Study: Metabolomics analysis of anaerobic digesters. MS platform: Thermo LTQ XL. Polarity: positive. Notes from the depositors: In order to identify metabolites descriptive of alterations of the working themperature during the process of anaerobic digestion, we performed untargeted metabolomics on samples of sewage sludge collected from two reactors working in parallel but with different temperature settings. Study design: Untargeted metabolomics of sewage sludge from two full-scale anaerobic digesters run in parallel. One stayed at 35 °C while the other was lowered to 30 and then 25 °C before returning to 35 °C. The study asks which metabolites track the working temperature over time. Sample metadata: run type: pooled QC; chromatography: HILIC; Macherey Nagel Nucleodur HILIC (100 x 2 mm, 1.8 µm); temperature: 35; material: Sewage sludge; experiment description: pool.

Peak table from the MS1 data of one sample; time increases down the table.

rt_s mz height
169 137.092 9.5e3
170 327.201 1.3e4
171 137.053 8.4e3
172 59.060 3.1e5
174 157.993 1.4e4
174 165.113 9.5e3
175 64.015 1.5e5
175 290.269 7.6e4
175 80.948 7.9e3
176 140.081 1.4e4
177 60.044 3.1e5
178 88.075 2.1e5
178 217.154 9.3e3
179 111.066 2.3e4
180 512.415 9.4e3
181 137.043 3.4e4
181 356.041 1.9e4
182 274.280 1.2e4
182 114.091 1.2e4
182 286.107 8.8e3
183 272.197 7.9e3
185 88.075 2.0e5
186 59.060 2.7e5
187 291.049 5.3e4
187 291.272 1.3e4
188 253.093 1.6e5
189 311.146 1.7e4
189 345.231 1.2e4
190 112.895 1.2e4
191 111.066 2.5e4
191 96.922 8.6e3
191 274.267 1.3e4
191 356.352 1.0e4
191 378.148 7.8e3
192 60.044 2.8e5
193 81.988 2.7e4
193 268.097 1.4e4
194 59.060 2.7e5
194 163.017 1.4e4
195 88.075 2.1e5
196 274.280 1.4e4
196 538.199 7.9e3
197 88.075 2.0e5
197 358.040 1.0e4
198 558.436 1.5e4
198 328.321 1.3e4
198 399.260 1.2e4
198 166.974 8.9e3
200 344.228 9.2e4
202 377.145 4.0e4
202 274.267 1.5e4
202 81.044 8.2e3
203 137.043 3.3e4
203 99.055 9.9e3
203 292.052 8.3e3
203 365.157 1.4e4
204 327.201 1.3e4
205 111.066 3.2e4
205 359.069 1.0e4
206 164.110 1.6e5
209 143.081 8.3e3
211 59.060 2.6e5
212 74.096 4.2e4
212 274.281 1.3e4
213 88.075 2.5e5
213 144.982 1.6e5
213 269.107 2.0e4
213 114.091 1.3e4
213 168.933 8.1e3
215 286.107 9.9e3
215 64.015 2.1e5
215 268.098 1.5e4
215 96.921 8.6e3
216 59.060 2.7e5
216 307.044 5.6e4
216 99.055 9.7e3
218 60.044 3.2e5
218 164.110 1.7e5
218 286.120 1.1e4
218 374.034 9.5e3
220 225.054 4.8e4
221 284.098 1.3e4
222 60.044 3.7e5
222 126.066 7.3e4
222 330.336 2.0e4
222 124.086 1.2e4
224 88.075 2.5e5
224 203.139 1.5e4
224 199.180 9.1e3
225 242.113 7.4e4
225 270.091 3.8e4
226 105.042 9.3e3
227 126.066 8.4e4
229 274.279 1.7e4
229 274.267 1.6e4
229 286.107 1.5e4
232 181.028 1.1e4
232 165.113 9.3e3
233 244.190 4.5e4
233 226.180 1.7e4
